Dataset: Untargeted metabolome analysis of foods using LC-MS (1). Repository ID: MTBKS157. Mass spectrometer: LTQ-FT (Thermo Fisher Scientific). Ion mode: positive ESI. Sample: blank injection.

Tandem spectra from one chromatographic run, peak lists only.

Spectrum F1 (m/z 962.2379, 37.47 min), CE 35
299.1710 851
581.5516 388
663.9573 232
667.8380 214
909.5854 682
926.2109 868
953.1579 999

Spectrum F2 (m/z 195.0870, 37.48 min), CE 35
109.8459 43
135.0653 66
138.0072 999
153.8687 131
163.0095 45
177.1277 104

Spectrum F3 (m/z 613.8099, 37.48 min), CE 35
442.2690 286
499.4104 949
522.1561 238
567.0607 999
574.9476 135
596.3531 733

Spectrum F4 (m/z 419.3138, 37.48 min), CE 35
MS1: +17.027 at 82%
149.1761 374
167.0848 133
205.7671 88
275.0743 93
335.0937 111
356.3196 110
378.2744 515
401.0054 999
402.4300 210

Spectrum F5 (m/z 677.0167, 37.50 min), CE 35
191.2232 110
584.6216 504
650.2422 783
658.5995 999
677.0161 382

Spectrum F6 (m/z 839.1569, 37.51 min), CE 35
571.3139 42
631.8079 114
820.0217 537
821.5421 999

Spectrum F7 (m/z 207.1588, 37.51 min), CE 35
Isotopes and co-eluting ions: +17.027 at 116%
89.1075 70
132.9050 460
144.8689 540
151.0653 999
163.0262 41
178.8412 45
186.2179 117
189.0656 93
192.0446 46

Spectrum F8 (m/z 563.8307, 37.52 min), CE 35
398.8517 369
488.1929 513
506.8647 144
520.9089 985
545.9965 999

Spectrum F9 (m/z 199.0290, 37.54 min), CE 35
68.9315 123
71.0414 82
71.9521 215
74.0644 122
82.9584 199
84.0240 258
86.0018 85
92.9992 182
94.9282 194
96.8933 651
98.0975 193
100.0128 276
110.9905 392
119.0713 78
121.1534 265
124.0553 105
125.0037 295
126.0443 211
128.1064 294
135.1461 55
139.0494 169
143.0525 51
153.9491 78
155.0890 124
157.9078 999
163.0027 129
171.0811 177
181.1387 774

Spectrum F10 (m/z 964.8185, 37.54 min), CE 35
275.4866 999
940.0416 429
946.0898 293

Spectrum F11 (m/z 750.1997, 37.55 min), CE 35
423.2109 188
484.2426 622
687.0021 423
695.8433 752
708.8984 294
719.1617 183
741.1819 999

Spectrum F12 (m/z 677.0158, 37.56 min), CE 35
488.3033 536
543.2498 868
578.3306 478
592.8063 194
610.7924 168
629.2454 262
633.9400 184
658.6894 999

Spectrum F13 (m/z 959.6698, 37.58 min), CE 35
885.8322 999
900.6478 229
918.5312 360
941.9209 100
942.7726 443

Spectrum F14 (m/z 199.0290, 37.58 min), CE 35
71.9146 68
81.0905 87
84.0239 48
86.0039 74
87.0961 48
92.8782 291
94.9798 115
97.0017 222
98.1274 55
99.9065 98
106.8893 107
108.0124 46
113.8532 87
121.0192 163
122.0066 48
125.1118 138
126.0486 71
127.9031 93
135.0187 100
142.1807 49
157.8073 999
163.1382 323
180.9906 624

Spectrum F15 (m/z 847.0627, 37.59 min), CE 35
461.2980 186
494.4702 47
749.3183 810
828.7689 999
833.6102 257

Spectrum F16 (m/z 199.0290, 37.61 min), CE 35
78.8962 91
94.9733 150
96.0324 65
96.9665 191
98.9879 90
99.9813 44
107.0945 189
110.9718 249
113.9202 240
115.0659 114
120.9037 113
125.9659 116
138.9282 60
158.0026 999
163.0142 151
181.0938 557
181.9763 218

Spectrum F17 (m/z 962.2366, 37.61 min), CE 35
940.0598 999

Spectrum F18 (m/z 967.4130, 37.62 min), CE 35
924.4453 999

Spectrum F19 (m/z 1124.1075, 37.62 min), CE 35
337.8706 86
427.9213 401
639.1208 95
892.0854 489
985.3745 195
991.0890 170
991.9570 246
1048.2031 245
1052.5574 999

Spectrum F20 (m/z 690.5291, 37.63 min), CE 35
265.1585 304
481.1449 278
635.4028 223
652.2679 139
655.0018 999
672.0937 364
673.2466 143

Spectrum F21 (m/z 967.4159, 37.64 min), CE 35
818.1954 247
905.3360 999
930.4935 523

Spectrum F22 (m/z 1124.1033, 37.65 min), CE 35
439.9023 999
511.4482 864
652.9930 621
778.1998 884
991.1642 498
991.9305 201
1025.6165 696
1077.4543 413

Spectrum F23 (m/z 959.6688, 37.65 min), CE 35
900.3096 47
902.5969 495
917.9114 114
941.8457 999
946.0996 196

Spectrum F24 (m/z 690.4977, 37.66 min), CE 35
244.0619 124
628.7384 220
643.5308 179
650.1443 859
652.8839 166
671.8051 999
673.0814 262
674.8354 207
675.9561 155

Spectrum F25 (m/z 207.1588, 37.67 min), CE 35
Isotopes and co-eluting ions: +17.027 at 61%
88.9004 99
132.9741 538
144.9385 231
149.1542 47
151.0193 999
165.9333 55
178.8432 50
188.9876 275

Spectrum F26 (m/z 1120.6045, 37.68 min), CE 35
498.1656 210
549.2573 261
597.7065 93
877.6863 382
889.9233 244
959.3916 916
970.1301 290
974.7225 439
990.3861 102
1008.8445 999

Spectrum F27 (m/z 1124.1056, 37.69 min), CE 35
1088.4307 999

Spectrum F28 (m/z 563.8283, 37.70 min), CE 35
323.2093 390
328.8161 472
521.6254 908
528.3562 999
545.3530 509

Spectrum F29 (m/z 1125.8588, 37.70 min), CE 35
356.8361 999
523.7280 512
1097.5630 140

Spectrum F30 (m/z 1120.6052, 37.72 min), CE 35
696.5369 208
788.1236 999
1050.7543 804

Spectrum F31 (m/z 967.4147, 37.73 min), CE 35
645.6519 999

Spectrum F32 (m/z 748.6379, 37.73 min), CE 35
564.8250 770
639.5767 608
668.9814 120
726.4815 999
730.3264 549
732.1237 642

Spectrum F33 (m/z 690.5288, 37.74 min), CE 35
314.9989 523
608.0288 933
644.4907 377
646.0690 999
649.0650 478
673.5407 388

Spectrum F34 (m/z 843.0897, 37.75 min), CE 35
564.9403 93
825.2850 999
828.1911 599
833.8234 913

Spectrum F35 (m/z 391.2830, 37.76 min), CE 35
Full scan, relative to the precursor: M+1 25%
127.1372 52
148.9320 977
149.9799 305
166.9727 402
168.0182 356
261.8000 121
278.9327 365
279.9551 999
294.1151 102
329.2929 48
347.3288 81
350.9268 142
356.3315 86
361.1156 44
364.1519 209
374.7679 105
385.7887 145

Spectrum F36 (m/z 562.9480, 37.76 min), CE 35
257.7770 218
291.2697 83
325.1726 537
504.1025 152
513.1846 371
517.0869 245
537.7156 999
539.5649 554
546.8288 239

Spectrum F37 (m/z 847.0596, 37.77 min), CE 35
531.7426 332
673.3885 268
786.8467 203
828.5214 999

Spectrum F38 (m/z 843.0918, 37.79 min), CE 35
227.9747 365
298.7826 147
547.3545 92
711.4352 62
716.1684 337
776.4559 193
795.8824 97
806.8773 82
807.8940 151
812.4716 999
821.5167 195
824.9233 130

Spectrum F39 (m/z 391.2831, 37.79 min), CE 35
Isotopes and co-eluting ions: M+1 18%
148.9211 999
150.0196 719
166.9124 556
167.9132 224
192.1668 86
252.0396 176
260.9811 608
262.1221 143
265.9398 83
278.9734 802
279.8942 520
291.1366 69
345.9133 77
347.3350 153
356.0675 313
361.9251 269
374.2098 371
375.2638 280
377.2843 243
383.7999 280

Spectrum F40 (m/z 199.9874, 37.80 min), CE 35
158.9460 999

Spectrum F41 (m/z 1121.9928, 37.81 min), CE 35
357.4343 47
424.9471 51
557.8168 111
763.7353 122
778.1809 457
790.3044 102
878.0286 313
890.0280 761
990.1792 999
991.1509 130
1007.5480 52

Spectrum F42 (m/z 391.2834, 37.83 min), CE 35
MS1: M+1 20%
121.0500 170
148.9203 112
150.0542 212
166.9907 999
168.1807 176
261.2830 341
261.9928 318
279.1824 80
279.9456 403
292.2302 299
297.2164 305
352.1172 106
383.8828 699

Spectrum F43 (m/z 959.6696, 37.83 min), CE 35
816.8765 564
871.7807 999

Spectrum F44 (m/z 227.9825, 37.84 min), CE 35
186.8227 999
210.1267 49

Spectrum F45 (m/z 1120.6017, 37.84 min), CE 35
666.7659 177
777.9377 100
990.0864 999

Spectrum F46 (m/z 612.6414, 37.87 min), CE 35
212.0607 404
540.1061 174
548.9928 214
593.8915 999
595.1976 679

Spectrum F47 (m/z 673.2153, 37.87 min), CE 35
513.0654 417
541.3282 999
588.0726 492
593.9933 863

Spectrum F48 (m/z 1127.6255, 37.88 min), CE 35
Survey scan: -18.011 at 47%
448.2457 999
783.2291 78
1061.3375 847
1109.6864 813

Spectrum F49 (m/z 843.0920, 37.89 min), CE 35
274.9040 401
623.6931 307
699.4297 244
788.9513 893
825.4899 999

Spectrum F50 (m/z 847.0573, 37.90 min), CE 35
378.0353 897
380.2764 475
695.3513 999

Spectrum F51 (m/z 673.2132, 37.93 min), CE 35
264.7702 500
485.2322 127
558.6016 923
602.8311 320
627.4395 999
629.3699 370
631.7513 362
634.3564 863
646.7886 346
655.2943 659
